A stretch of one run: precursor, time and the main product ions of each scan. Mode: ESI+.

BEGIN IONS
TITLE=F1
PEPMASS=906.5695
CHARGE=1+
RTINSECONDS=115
110.8478 1
761.3524 1
805.5853 1
900.9805 1
902.0727 1
906.5811 100
END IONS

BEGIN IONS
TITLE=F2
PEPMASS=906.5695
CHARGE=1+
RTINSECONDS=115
120.0445 1
286.1304 1
306.9318 1
350.7554 1
379.9301 1
442.2744 1
577.6364 2
591.3405 1
652.7969 1
749.5041 1
879.6347 1
902.4448 1
906.5815 100
END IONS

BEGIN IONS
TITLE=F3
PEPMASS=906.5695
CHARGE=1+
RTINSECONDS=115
120.0444 1
262.1483 1
287.1487 1
422.2701 1
434.3032 1
436.2755 1
497.0910 1
539.3251 2
587.0755 2
664.4422 1
696.4052 1
721.4058 2
878.5895 2
906.5803 100
END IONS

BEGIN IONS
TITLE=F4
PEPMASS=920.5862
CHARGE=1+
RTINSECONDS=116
921.0054 100
END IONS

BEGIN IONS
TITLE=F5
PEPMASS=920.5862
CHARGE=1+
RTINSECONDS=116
921.0060 100
END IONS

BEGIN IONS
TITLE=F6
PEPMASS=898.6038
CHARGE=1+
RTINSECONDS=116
899.0119 100
END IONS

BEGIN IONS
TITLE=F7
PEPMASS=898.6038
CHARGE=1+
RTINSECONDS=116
84.0709 100
86.0834 85
129.1067 92
185.1571 81
616.6589 89
END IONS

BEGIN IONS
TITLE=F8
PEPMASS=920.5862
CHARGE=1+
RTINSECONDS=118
256.1611 91
561.5660 100
END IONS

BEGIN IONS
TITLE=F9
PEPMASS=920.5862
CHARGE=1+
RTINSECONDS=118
113.0933 92
262.2171 100
319.0598 44
403.3367 52
519.5458 45
578.5481 63
790.3205 51
809.8757 87
819.8405 50
862.8633 63
867.3052 43
892.9898 96
893.0296 57
893.9817 51
END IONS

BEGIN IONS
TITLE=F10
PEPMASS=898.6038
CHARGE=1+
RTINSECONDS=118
86.0879 76
129.1037 100
171.1353 71
197.1933 44
199.2118 33
203.1833 41
220.1974 34
239.2218 42
299.2860 53
582.4681 43
729.8023 58
771.8615 46
880.9722 42
882.9816 47
END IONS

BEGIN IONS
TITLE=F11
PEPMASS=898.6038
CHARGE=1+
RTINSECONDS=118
129.1078 59
157.1077 50
233.2112 61
242.2330 75
247.1891 100
256.2141 71
261.2215 82
284.2629 81
445.4161 71
500.5256 95
672.7020 82
770.8356 61
799.8727 48
881.9781 54
END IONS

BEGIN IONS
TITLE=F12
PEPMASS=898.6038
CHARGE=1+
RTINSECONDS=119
86.0847 59
199.2142 75
340.3455 62
372.3432 99
432.7654 43
469.0576 43
474.4754 48
544.5399 94
656.0220 37
704.2971 100
817.1738 59
870.9913 44
895.7360 39
896.5149 38
END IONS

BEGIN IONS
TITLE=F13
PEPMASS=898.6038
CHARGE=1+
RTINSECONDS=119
72.0638 34
86.0559 30
86.0886 100
129.1029 49
227.2203 29
261.2119 58
270.2422 29
284.2610 79
336.3405 28
341.3414 39
375.3522 31
754.8221 29
853.9464 28
853.9827 31
END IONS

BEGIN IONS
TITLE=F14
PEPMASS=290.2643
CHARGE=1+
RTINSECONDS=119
56.0327 34
57.0527 23
58.0467 27
71.0721 14
74.0449 51
88.0650 53
93.0669 13
111.0374 12
122.0815 49
159.1307 15
216.2142 13
242.2975 100
243.2985 24
255.1748 12
END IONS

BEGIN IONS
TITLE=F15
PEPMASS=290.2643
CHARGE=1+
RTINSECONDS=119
56.0323 75
57.0522 46
58.0467 11
70.0488 6
71.0725 6
88.0666 100
89.0658 8
93.0594 10
97.0565 24
101.0188 18
118.0858 55
122.0830 6
124.9908 12
243.2989 21
END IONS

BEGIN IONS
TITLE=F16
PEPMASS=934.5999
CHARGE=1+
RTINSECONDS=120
907.0048 100
907.0272 68
END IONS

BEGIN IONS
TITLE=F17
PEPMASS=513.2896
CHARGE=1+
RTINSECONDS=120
147.1301 8
238.1364 11
253.2476 11
279.2736 13
308.2247 8
404.3535 25
422.3753 66
423.3602 24
440.3855 8
477.4414 22
495.4597 100
496.4592 42
497.4580 8
506.0480 10
END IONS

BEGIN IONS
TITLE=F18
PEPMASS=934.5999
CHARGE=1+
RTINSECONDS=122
57.0054 100
537.3129 70
END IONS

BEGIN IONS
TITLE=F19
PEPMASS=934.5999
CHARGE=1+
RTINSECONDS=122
906.6041 100
END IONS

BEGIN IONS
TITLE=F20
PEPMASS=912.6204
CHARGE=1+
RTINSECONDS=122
86.0962 2
129.0999 2
197.1601 1
199.1737 1
298.2055 1
332.1910 2
374.2444 1
383.2980 1
411.3011 1
558.3605 1
653.4954 1
686.4594 1
741.8522 1
912.6320 100
END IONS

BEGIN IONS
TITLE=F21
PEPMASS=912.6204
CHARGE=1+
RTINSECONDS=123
242.1828 1
313.2176 1
392.9270 1
527.3817 1
539.3833 1
558.3516 2
771.5678 2
869.5005 1
895.4871 1
907.0717 1
908.9055 1
910.8468 1
912.6284 100
END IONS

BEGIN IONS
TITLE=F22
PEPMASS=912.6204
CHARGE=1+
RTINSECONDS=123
84.0834 44
86.0982 70
129.1058 28
261.1592 53
298.2131 24
374.2563 46
445.2928 31
521.3878 21
525.3748 29
530.3168 21
558.3696 35
671.4330 35
686.4548 24
912.6279 100
END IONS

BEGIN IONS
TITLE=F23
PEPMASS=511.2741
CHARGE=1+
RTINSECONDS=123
133.1113 8
265.1945 7
287.1371 7
297.1815 7
338.1743 7
420.2197 19
422.2477 15
438.2367 11
475.2571 27
476.2651 6
493.2687 100
494.2799 34
495.2813 19
504.2392 7
END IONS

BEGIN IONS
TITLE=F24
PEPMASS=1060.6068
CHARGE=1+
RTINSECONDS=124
403.3352 1
516.8649 1
533.2625 1
535.2705 1
536.2759 1
733.4776 1
1016.5818 1
1060.6206 100
END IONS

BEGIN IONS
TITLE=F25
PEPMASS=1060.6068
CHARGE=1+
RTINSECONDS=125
193.0869 1
395.2719 1
534.2621 1
535.2635 1
537.2729 1
931.6255 1
1016.5864 1
1016.6324 1
1017.6398 1
1018.5958 1
1032.6091 1
1032.6570 1
1060.6205 100
END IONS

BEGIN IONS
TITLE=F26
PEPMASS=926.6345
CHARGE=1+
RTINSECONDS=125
143.1193 1
329.2215 3
411.2835 1
530.3211 1
563.3972 1
568.3464 1
666.5555 1
671.4464 1
700.4767 1
768.5292 1
823.5054 1
897.5801 2
898.5841 2
926.6451 100
END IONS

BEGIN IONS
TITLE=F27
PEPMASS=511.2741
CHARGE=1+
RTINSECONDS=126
164.0292 11
197.0893 14
208.0626 15
213.1668 12
246.0782 22
420.2115 15
439.2355 12
458.2373 15
475.2596 57
476.2568 11
477.2323 11
493.2695 100
494.2715 55
495.2865 42
END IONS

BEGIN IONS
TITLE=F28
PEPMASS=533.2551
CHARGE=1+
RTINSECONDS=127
154.8876 1
409.2467 1
489.2719 2
491.2318 1
491.2556 1
505.2755 1
508.5398 1
515.2515 8
516.2512 4
517.2634 1
518.2672 1
519.2515 1
519.3104 1
533.2623 100
END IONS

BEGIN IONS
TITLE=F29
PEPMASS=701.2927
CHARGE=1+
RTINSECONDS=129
57.0707 5
71.0485 29
97.0258 11
127.0386 11
146.0486 5
197.0763 6
399.1620 5
469.1613 5
527.1974 4
613.2411 15
614.2479 5
627.2721 7
642.2673 4
701.2988 100
END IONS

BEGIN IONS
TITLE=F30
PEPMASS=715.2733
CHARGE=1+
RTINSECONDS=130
71.0502 4
127.0376 2
257.1016 1
414.8891 1
468.1973 1
539.1807 1
642.2329 1
655.2607 1
656.0893 1
656.2661 1
699.4590 1
715.2798 100
END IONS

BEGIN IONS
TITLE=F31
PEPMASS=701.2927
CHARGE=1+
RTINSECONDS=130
71.0514 3
159.9675 2
181.0802 1
201.2132 1
327.2897 1
339.1418 3
519.3230 2
579.2899 2
614.2313 1
614.2781 1
614.6167 1
627.7156 1
656.2579 4
701.2993 100
END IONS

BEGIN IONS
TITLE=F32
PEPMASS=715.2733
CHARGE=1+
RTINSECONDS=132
57.0318 92
57.0691 100
117.0887 86
127.0380 99
197.0791 78
215.0919 69
223.0622 58
413.1724 78
655.2916 67
697.3344 61
END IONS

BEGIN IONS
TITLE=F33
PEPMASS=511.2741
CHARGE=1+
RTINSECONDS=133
126.0194 31
139.0846 33
269.1874 28
279.1721 40
404.2206 46
410.2231 30
420.2128 43
422.2258 41
438.2266 69
475.2572 58
476.2599 62
477.2701 29
493.2726 100
494.2701 59
END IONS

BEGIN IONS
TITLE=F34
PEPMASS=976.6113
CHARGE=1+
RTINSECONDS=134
448.2922 1
593.0630 1
736.4380 1
960.5933 1
973.6284 1
976.6222 100
END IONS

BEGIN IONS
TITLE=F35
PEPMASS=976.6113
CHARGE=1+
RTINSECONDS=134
105.0846 1
482.2769 2
665.4218 1
862.5396 1
935.9255 1
962.5051 1
970.8255 1
976.6237 100
END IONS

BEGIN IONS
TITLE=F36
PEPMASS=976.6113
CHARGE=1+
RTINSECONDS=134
273.1041 2
273.1748 2
487.7605 1
729.3142 1
835.5385 1
848.5422 1
948.6351 1
949.6327 1
949.7468 1
951.6470 1
969.0271 1
971.2585 1
976.6211 100
END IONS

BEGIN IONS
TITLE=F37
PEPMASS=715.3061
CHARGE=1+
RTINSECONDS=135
71.0504 1
79.0520 1
99.0788 1
145.0489 1
169.0937 2
177.1003 1
196.2024 1
303.1510 1
329.1155 1
627.2515 3
680.3140 2
684.1852 1
712.1046 1
715.3149 100
END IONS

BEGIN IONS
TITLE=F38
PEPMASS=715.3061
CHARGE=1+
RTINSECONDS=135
57.0317 7
69.0343 8
71.0484 36
109.0276 18
127.0389 17
257.1051 6
307.1192 7
399.1560 6
541.2229 9
613.2380 8
627.2642 34
628.2623 8
641.2766 8
715.3145 100
END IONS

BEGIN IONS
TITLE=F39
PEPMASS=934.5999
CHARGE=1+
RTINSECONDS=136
904.5535 1
934.6083 100
END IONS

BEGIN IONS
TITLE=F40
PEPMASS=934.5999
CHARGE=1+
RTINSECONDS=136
475.2689 1
494.2690 1
719.5037 1
841.6843 1
934.6100 100
END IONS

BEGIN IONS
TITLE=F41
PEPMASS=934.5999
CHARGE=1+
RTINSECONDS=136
110.0581 1
118.0832 1
265.1566 1
359.1109 1
403.3201 1
637.4579 1
705.7961 1
763.1165 1
825.9094 1
879.7549 1
906.5942 1
906.6226 2
909.5785 1
934.6074 100
END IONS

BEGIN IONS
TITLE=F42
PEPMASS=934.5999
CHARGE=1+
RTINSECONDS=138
256.1751 1
505.3583 1
533.2643 1
535.3260 1
575.3262 1
794.5392 1
822.5073 1
823.4988 1
849.4092 1
865.5385 1
906.6116 1
907.6157 1
934.6113 100
END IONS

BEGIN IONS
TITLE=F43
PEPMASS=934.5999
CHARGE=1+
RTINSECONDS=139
93.0679 1
123.0403 2
197.0625 1
235.1253 1
285.1304 2
395.2575 1
504.3070 1
730.3325 1
731.3875 1
785.5121 1
823.5483 1
906.6043 1
930.3173 1
934.6080 100
END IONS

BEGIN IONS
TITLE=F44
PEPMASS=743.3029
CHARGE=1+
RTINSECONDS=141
71.0475 1
97.0313 1
257.1109 2
669.2817 1
699.5211 1
743.3130 100
END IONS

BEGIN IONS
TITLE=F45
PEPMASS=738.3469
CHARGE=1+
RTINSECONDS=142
57.0713 34
71.0488 63
85.0616 23
109.0289 52
183.0589 43
197.0757 22
257.0979 55
271.1156 39
272.1180 56
285.1299 39
345.1509 46
359.1652 100
373.1797 53
429.2173 20
END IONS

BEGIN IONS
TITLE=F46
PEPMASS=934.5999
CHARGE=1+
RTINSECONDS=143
609.3911 2
727.4013 2
754.6969 1
906.6133 1
934.6116 100
END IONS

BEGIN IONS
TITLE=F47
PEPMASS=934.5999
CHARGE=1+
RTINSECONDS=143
183.8190 1
200.9938 1
471.7592 1
782.2572 1
878.3107 1
902.0073 2
906.6021 1
912.0571 1
930.8615 1
934.6119 100
END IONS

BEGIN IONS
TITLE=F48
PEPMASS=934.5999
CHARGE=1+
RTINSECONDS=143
59.0494 1
117.0884 2
200.0958 2
242.2519 1
275.1420 1
276.1643 2
343.1353 2
370.1651 1
371.1680 1
650.4439 1
823.5231 1
906.6040 2
906.6431 2
934.6108 100
END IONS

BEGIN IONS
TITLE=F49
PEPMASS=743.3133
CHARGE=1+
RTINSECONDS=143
57.0689 100
69.0340 23
71.0480 94
85.0653 36
109.0273 52
127.0363 60
187.0565 18
194.9985 28
215.1044 20
300.1482 29
553.2238 20
641.2661 39
655.2931 64
683.2820 26
END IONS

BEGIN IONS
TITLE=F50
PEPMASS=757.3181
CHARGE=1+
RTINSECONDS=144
71.0014 1
108.9821 1
757.3099 100
END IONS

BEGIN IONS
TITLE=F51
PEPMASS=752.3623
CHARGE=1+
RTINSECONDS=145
57.0289 4
71.0049 12
85.0182 3
108.9795 3
197.0278 4
257.0471 9
271.0627 8
285.0776 6
299.0957 2
345.1039 9
359.1155 8
373.1328 14
374.1381 4
752.3536 100
END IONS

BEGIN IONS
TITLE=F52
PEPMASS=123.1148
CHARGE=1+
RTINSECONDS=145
57.0301 100
81.0267 88
82.0266 78
83.0043 70
83.0315 37
95.0357 6
END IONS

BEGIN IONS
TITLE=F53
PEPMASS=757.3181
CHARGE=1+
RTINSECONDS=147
109.0267 100
289.1321 18
583.2272 18
655.3127 12
683.3383 39
END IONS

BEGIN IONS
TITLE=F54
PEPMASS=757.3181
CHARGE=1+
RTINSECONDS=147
81.0317 56
184.0739 43
211.0920 100
486.7783 50
553.2092 80
567.2026 38
655.2742 25
669.2910 20
670.2565 55
683.2641 45
684.3122 33
690.3768 39
698.2946 27
705.4422 72
END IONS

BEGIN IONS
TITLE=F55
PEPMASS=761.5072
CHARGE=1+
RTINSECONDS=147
87.0478 3
210.9759 4
233.0996 4
285.1350 3
311.1487 2
359.1632 2
393.2751 2
409.2314 3
465.1038 2
475.3231 2
493.2182 2
743.2950 3
745.4946 3
761.5165 100
END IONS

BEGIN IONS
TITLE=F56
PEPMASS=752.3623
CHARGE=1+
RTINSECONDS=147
57.0715 19
85.0638 100
197.0847 20
257.0987 39
285.1357 18
286.1320 18
299.1495 21
331.1802 24
345.1562 18
360.1615 18
373.1790 28
373.1968 20
401.2093 40
712.8143 25
END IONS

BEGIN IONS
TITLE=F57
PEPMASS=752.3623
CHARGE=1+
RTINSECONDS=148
57.0700 43
71.0491 100
85.0638 58
109.0263 59
257.1013 64
271.1144 89
272.1190 36
285.1344 41
299.1485 21
313.1558 23
331.1772 21
345.1572 20
387.1939 25
752.3683 31
END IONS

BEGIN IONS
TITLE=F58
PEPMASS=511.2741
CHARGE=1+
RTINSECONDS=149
85.0546 22
163.9822 18
394.1640 13
396.1721 14
420.1633 11
421.1632 15
422.1068 12
422.1922 15
438.1818 32
475.2126 34
493.2254 100
494.2206 57
495.2386 39
496.2341 14
END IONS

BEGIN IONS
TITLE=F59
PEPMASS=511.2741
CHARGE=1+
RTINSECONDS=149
99.9920 34
109.0538 24
153.9979 31
161.0815 23
352.1425 23
392.1702 27
404.1739 25
420.1728 43
422.1795 55
438.1793 39
475.2183 48
476.2113 22
493.2261 100
494.2266 32
END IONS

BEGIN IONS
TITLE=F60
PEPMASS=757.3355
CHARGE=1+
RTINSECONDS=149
71.0044 1
518.2243 4
587.7495 2
589.1423 2
757.3291 100
END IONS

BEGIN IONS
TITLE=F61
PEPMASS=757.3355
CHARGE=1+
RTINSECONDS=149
90.9577 42
108.9833 61
213.1645 70
217.1462 32
242.2402 88
437.2878 56
464.2868 57
486.0590 48
497.1876 100
533.8164 15
555.2073 99
669.2623 46
691.4421 70
754.7697 52
END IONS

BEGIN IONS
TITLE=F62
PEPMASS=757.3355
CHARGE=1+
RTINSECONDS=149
56.9936 13
57.0277 20
71.0061 49
71.0399 21
72.0077 14
80.9850 28
86.9952 18
96.9794 13
108.9778 25
126.9844 21
179.1882 18
669.2227 26
698.2698 11
757.3291 100
END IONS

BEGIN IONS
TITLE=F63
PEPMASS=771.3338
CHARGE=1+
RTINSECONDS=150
71.0458 1
771.3441 100
END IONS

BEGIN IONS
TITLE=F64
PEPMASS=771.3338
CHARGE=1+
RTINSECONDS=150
71.0484 1
683.2903 1
771.3450 100
END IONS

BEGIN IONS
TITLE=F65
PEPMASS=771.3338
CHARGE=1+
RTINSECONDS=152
109.0270 30
117.9469 28
137.0649 100
179.1594 26
184.2141 37
233.2618 37
349.2542 29
476.5821 41
540.2163 71
669.3060 27
696.3693 30
768.5492 65
END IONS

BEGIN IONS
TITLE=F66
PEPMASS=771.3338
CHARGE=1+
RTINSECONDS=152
85.0686 39
197.0756 29
271.1077 36
285.1339 51
293.0959 100
399.1517 31
611.2540 62
616.3757 48
683.2833 55
697.2927 47
766.6279 28
END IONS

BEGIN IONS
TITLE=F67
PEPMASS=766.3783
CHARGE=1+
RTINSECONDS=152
57.0326 27
71.0484 100
85.0636 11
109.0271 20
197.0783 31
211.1021 14
257.1035 32
271.1167 38
285.1345 69
299.1427 22
299.1638 11
359.1701 13
387.2013 12
733.5809 16
END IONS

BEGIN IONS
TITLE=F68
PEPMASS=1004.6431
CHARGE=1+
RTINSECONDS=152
309.1522 1
497.2814 1
819.4855 1
873.5582 1
881.7126 1
932.6078 1
949.2072 2
958.6905 2
976.6423 1
976.6937 1
1004.6553 100
END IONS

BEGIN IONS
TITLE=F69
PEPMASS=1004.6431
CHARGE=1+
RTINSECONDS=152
91.9648 4
258.0329 4
331.2175 2
496.3113 1
595.3458 2
726.4789 2
876.4990 1
905.9691 2
932.6095 3
951.5199 1
961.5833 3
998.3737 1
1000.7023 1
1004.6497 100
END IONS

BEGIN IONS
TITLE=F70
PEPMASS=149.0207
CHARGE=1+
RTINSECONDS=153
65.0505 80
81.0490 5
81.0847 42
93.0471 80
107.1004 39
121.0488 100
122.0484 57
END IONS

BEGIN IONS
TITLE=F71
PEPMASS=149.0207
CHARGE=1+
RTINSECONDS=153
53.0525 18
65.0542 100
66.0570 3
77.0546 9
93.0485 44
93.0829 7
121.0452 19
122.0546 4
END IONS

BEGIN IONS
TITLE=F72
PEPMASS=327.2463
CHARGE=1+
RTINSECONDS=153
166.1030 100
END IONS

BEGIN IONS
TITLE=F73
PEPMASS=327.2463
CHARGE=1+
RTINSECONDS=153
55.0701 58
106.1042 100
END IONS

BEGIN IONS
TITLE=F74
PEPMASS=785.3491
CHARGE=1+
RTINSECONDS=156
384.7556 70
486.4224 44
623.2697 51
738.2875 100
777.4648 81
782.0801 56
END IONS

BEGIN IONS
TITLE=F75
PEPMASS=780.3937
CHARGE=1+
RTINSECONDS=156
71.0491 81
85.0638 56
127.0416 13
183.0621 16
197.0812 35
198.0861 14
212.0982 15
257.0995 20
271.1172 41
285.1317 100
300.1457 20
373.1833 26
374.1801 21
387.2049 45
END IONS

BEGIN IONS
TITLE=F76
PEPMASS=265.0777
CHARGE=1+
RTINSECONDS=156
75.0663 2
95.0845 2
135.0484 3
136.0392 13
137.0374 2
164.0324 20
165.0350 5
191.0753 2
209.0904 7
219.0805 2
237.0864 100
238.0857 11
239.0963 2
265.0811 78
END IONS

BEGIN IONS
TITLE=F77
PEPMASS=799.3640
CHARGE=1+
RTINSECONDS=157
57.0708 90
71.0481 87
85.0650 100
127.0379 61
711.3188 72
END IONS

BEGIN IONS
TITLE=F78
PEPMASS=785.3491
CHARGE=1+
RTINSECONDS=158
57.0687 3
192.0162 2
319.2095 2
430.9096 6
481.9948 2
556.2715 3
600.2748 2
683.2944 4
697.3636 1
771.0769 1
785.3503 100
END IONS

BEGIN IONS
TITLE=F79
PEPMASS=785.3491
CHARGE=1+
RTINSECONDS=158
87.0417 4
107.9679 7
203.1305 12
204.1321 3
233.1732 2
235.1674 9
349.2463 6
377.2375 2
613.1952 2
639.1340 3
683.2878 3
697.3174 2
701.4519 4
785.3578 100
END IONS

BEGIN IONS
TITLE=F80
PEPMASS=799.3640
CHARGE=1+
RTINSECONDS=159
109.0282 1
799.3741 100
END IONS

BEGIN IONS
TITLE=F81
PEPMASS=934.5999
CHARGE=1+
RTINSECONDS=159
158.0880 1
160.0329 1
292.1945 1
793.5739 1
799.3519 1
800.3539 1
878.7435 1
934.6110 100
END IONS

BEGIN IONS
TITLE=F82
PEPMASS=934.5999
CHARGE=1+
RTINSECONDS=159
160.0372 4
559.2542 1
736.4293 1
875.3441 2
917.3481 1
928.7056 1
929.9805 1
930.0549 1
934.6119 100
END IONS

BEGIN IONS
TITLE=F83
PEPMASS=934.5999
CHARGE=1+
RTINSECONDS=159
57.0689 2
73.0622 1
115.0699 1
116.0446 1
139.1659 1
297.1233 1
315.9211 2
316.2645 1
619.4014 1
696.9714 1
799.3589 1
906.6334 2
932.6207 1
934.6116 100
END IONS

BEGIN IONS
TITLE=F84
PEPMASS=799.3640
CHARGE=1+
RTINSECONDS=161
57.0299 8
438.1351 2
727.7186 2
795.0917 1
799.3741 100
END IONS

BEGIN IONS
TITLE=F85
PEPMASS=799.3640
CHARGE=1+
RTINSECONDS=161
57.0694 24
58.0733 9
71.0483 19
85.0644 11
109.0308 6
127.0366 5
266.2744 5
312.1134 4
683.2794 5
711.3231 12
712.3235 6
713.3221 7
714.3207 7
799.3673 100
END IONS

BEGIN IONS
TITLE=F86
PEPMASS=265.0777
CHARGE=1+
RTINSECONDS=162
53.0361 13
56.0475 21
57.0322 19
80.0486 8
90.0311 17
106.0265 9
107.0118 17
108.0429 68
126.0539 14
135.0526 10
136.0388 100
137.0414 15
147.0241 8
191.0877 11
END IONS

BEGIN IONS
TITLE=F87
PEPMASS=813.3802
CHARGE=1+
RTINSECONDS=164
259.9349 1
725.3323 3
809.2776 1
813.3892 100
END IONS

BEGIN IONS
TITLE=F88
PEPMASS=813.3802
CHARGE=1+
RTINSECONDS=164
576.2695 1
725.3503 1
799.8212 1
813.3904 100
END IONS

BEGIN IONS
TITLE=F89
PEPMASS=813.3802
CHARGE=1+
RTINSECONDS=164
57.0677 7
71.0535 11
85.0671 13
127.0375 6
197.0766 5
229.1062 5
299.1530 4
551.2407 6
639.3096 5
711.3207 14
725.3298 5
725.3605 8
726.3350 5
813.3904 100
END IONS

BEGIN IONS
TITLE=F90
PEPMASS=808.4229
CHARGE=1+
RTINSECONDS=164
109.0270 15
197.0792 9
261.0064 6
271.1242 14
285.1319 31
286.1295 8
299.1483 11
314.2794 7
373.1882 9
388.2025 10
402.2113 15
576.2397 6
794.4857 7
808.4261 100
END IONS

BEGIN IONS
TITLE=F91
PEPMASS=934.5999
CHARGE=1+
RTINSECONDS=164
140.0641 1
153.0846 1
593.2713 1
603.3788 1
638.2940 1
716.0018 1
718.3552 1
801.9919 1
918.1500 1
934.6122 100
END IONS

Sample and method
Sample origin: Antarctic bacteria
MS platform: Agilent QTOF
Run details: treatment: sodium nitroprusside (SNP)
Title: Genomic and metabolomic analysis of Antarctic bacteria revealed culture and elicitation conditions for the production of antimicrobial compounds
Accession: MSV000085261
